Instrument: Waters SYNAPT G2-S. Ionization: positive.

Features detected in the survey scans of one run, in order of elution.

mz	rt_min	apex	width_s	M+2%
782.148	0.28	7.2e2	23	-
194.153	0.31	6.1e2	19	-
802.247	0.43	6.9e2	9	-
708.128	0.44	6.4e2	14	-
182.190	0.48	1.2e3	20	-
241.272	0.55	7.5e2	8	-
287.090	0.57	2.7e3	5	-
631.112	0.57	6.2e2	4	-
402.097	0.57	5.5e2	15	-
219.137	0.59	2.7e3	3	-
243.064	0.61	2.7e3	7	-
315.085	0.61	2.3e3	3	-
221.080	0.61	2.2e3	4	-
158.095	0.61	2.1e3	7	-
253.049	0.61	1.7e3	7	-
288.086	0.61	9.7e2	6	-
225.148	0.61	8.9e2	5	-
111.080	0.61	7.9e2	8	-
614.176	0.61	7.6e2	13	-
139.038	0.63	1.8e3	6	-
614.481	0.63	1.6e3	6	-
294.242	0.63	1.3e3	5	-
248.164	0.63	1.3e3	5	-
178.122	0.63	1.2e3	5	-
125.096	0.64	2.9e3	4	-
139.111	0.64	1.9e3	4	-
164.107	0.64	1.9e3	7	-
137.132	0.64	1.8e3	6	-
197.060	0.64	1.5e3	7	-
212.107	0.64	8.3e2	5	-
191.106	0.64	8.0e2	4	-
103.054	0.64	7.9e2	6	-
292.225	0.64	7.4e2	5	-
137.096	0.66	2.7e3	8	-
173.132	0.66	2.5e3	7	-
249.146	0.66	2.5e3	6	-
204.101	0.66	2.4e3	7	-
215.118	0.66	9.1e2	7	-
221.116	0.66	5.6e2	7	-
283.151	0.68	2.9e3	9	-
265.142	0.68	2.7e3	3	-
112.075	0.68	2.1e3	4	-
177.054	0.68	1.8e3	9	-
194.117	0.68	1.7e3	16	-
265.098	0.68	1.5e3	4	-
193.133	0.68	1.5e3	6	-
179.117	0.68	1.2e3	7	-
361.199	0.68	1.2e3	6	-
264.159	0.68	1.2e3	12	-
233.081	0.68	1.1e3	7	-
220.133	0.68	1.1e3	4	-
209.116	0.68	1.0e3	6	-
349.199	0.68	7.3e2	16	-
155.070	0.68	7.0e2	7	-
189.090	0.68	6.1e2	6	-
194.154	0.69	1.8e3	4	-
187.122	0.69	1.5e3	8	-
131.049	0.69	7.8e2	8	-
133.076	0.71	1.2e3	5	-
166.086	0.73	2.5e3	12	-
225.159	0.73	2.4e3	4	-
144.982	0.73	2.1e3	4	-
166.097	0.73	1.9e3	10	-
465.246	0.73	1.0e3	4	-
259.097	0.75	2.8e3	3	-
179.154	0.75	2.3e3	4	-
139.086	0.75	2.0e3	26	-
124.075	0.75	2.0e3	15	-
165.102	0.75	1.9e3	9	-
196.096	0.75	1.8e3	9	-
319.192	0.75	1.5e3	6	-
163.086	0.75	1.5e3	12	-
311.181	0.75	1.4e3	10	-
220.097	0.75	9.8e2	7	-
377.194	0.75	6.3e2	8	-
276.122	0.76	2.5e3	8	-
195.113	0.76	2.4e3	7	-
136.076	0.76	2.2e3	6	-
138.091	0.76	2.1e3	3	-
180.102	0.76	1.9e3	11	-
137.096	0.78	2.9e3	4	-
181.086	0.78	2.9e3	6	-
153.090	0.78	2.8e3	8	-
182.081	0.78	2.8e3	4	-
225.123	0.78	2.8e3	5	-
165.127	0.78	2.7e3	11	-
179.106	0.78	2.7e3	5	-
187.147	0.78	2.5e3	4	-
207.112	0.78	2.5e3	6	-
153.054	0.78	2.4e3	6	-
262.109	0.78	2.4e3	8	-
149.071	0.78	2.4e3	6	-
169.098	0.78	2.4e3	6	-
191.142	0.78	2.4e3	6	-
128.061	0.78	2.4e3	7	-
251.164	0.78	2.3e3	6	-
114.066	0.78	2.3e3	7	-
126.091	0.78	2.3e3	6	-
163.040	0.78	2.2e3	3	-
123.091	0.78	2.1e3	8	-
199.145	0.78	2.1e3	6	-
130.065	0.78	2.1e3	7	-
191.081	0.78	2.1e3	7	-
233.153	0.78	2.1e3	9	-
159.116	0.78	2.1e3	7	-
224.092	0.78	2.0e3	6	-
192.102	0.78	2.0e3	15	-
206.081	0.78	2.0e3	4	-
217.157	0.78	1.9e3	8	-
223.133	0.78	1.9e3	8	-
176.071	0.78	1.9e3	4	-
185.131	0.78	1.9e3	8	-
210.112	0.78	1.9e3	9	-
150.055	0.78	1.9e3	11	-
123.080	0.78	1.9e3	16	-
178.122	0.78	1.8e3	8	-
201.128	0.78	1.7e3	8	-
212.164	0.78	1.7e3	9	-
226.107	0.78	1.6e3	9	-
291.194	0.78	1.6e3	3	-
252.123	0.78	1.6e3	9	-
327.158	0.78	1.6e3	8	-
205.098	0.78	1.5e3	19	-
193.097	0.78	1.5e3	5	-
177.091	0.78	1.5e3	7	-
157.100	0.78	1.4e3	11	-
143.085	0.78	1.3e3	9	-
147.044	0.78	1.3e3	5	-
187.111	0.78	1.3e3	11	-
173.096	0.78	1.3e3	9	-
194.081	0.78	1.3e3	10	-
219.113	0.78	1.3e3	9	-
317.175	0.78	1.3e3	13	-
155.084	0.78	1.2e3	13	-
129.069	0.78	1.2e3	14	-
255.135	0.78	1.1e3	8	-
159.080	0.78	1.1e3	8	-
229.156	0.78	1.1e3	8	-
226.180	0.80	2.9e3	3	-
197.128	0.80	2.9e3	7	-
268.154	0.80	2.8e3	6	-
310.200	0.80	2.8e3	4	-
277.104	0.80	2.7e3	7	-
121.064	0.80	2.7e3	6	-
221.153	0.80	2.6e3	6	-
151.075	0.80	2.5e3	5	-
207.137	0.80	2.4e3	6	-
135.117	0.80	2.4e3	6	-
229.123	0.80	2.3e3	6	-
279.170	0.80	2.3e3	4	-
178.086	0.80	2.3e3	8	-
193.122	0.80	2.2e3	5	-
216.138	0.80	2.2e3	3	-
235.168	0.80	2.2e3	6	-
161.096	0.80	2.2e3	6	-
264.124	0.80	2.2e3	5	-
131.085	0.80	2.2e3	7	-
123.116	0.80	2.2e3	9	-
109.101	0.80	2.1e3	8	-
175.111	0.80	2.0e3	6	-
165.090	0.80	2.0e3	7	-
193.085	0.80	2.0e3	13	-
236.128	0.80	2.0e3	5	-
115.054	0.80	1.9e3	6	-
294.170	0.80	1.9e3	8	-
163.075	0.80	1.9e3	6	-
167.070	0.80	1.8e3	5	-
203.142	0.80	1.8e3	6	-
267.170	0.80	1.8e3	6	-
161.132	0.80	1.8e3	9	-
120.080	0.80	1.8e3	10	-
189.091	0.80	1.7e3	4	-
302.140	0.80	1.7e3	7	-
171.115	0.80	1.7e3	8	-
245.154	0.80	1.7e3	9	-
248.128	0.80	1.7e3	14	-
207.101	0.80	1.6e3	8	-
233.117	0.80	1.6e3	7	-
195.138	0.80	1.6e3	7	-
147.080	0.80	1.5e3	11	-
149.132	0.80	1.5e3	9	-
247.132	0.80	1.5e3	7	-
206.118	0.80	1.4e3	6	-
306.132	0.80	1.4e3	6	-
222.148	0.80	1.4e3	8	-
141.069	0.80	1.4e3	9	-
153.102	0.80	1.4e3	10	-
206.154	0.80	1.3e3	6	-
261.148	0.80	1.3e3	11	-
212.128	0.80	1.3e3	5	-
125.059	0.80	1.2e3	9	-
245.117	0.80	1.2e3	19	-
109.064	0.80	1.2e3	9	-
117.070	0.80	1.2e3	17	-
243.137	0.80	1.2e3	9	-
222.112	0.80	1.1e3	14	-
239.176	0.80	1.0e3	9	-
281.174	0.81	2.8e3	8	-
238.144	0.81	2.3e3	8	-
195.101	0.81	2.0e3	8	-
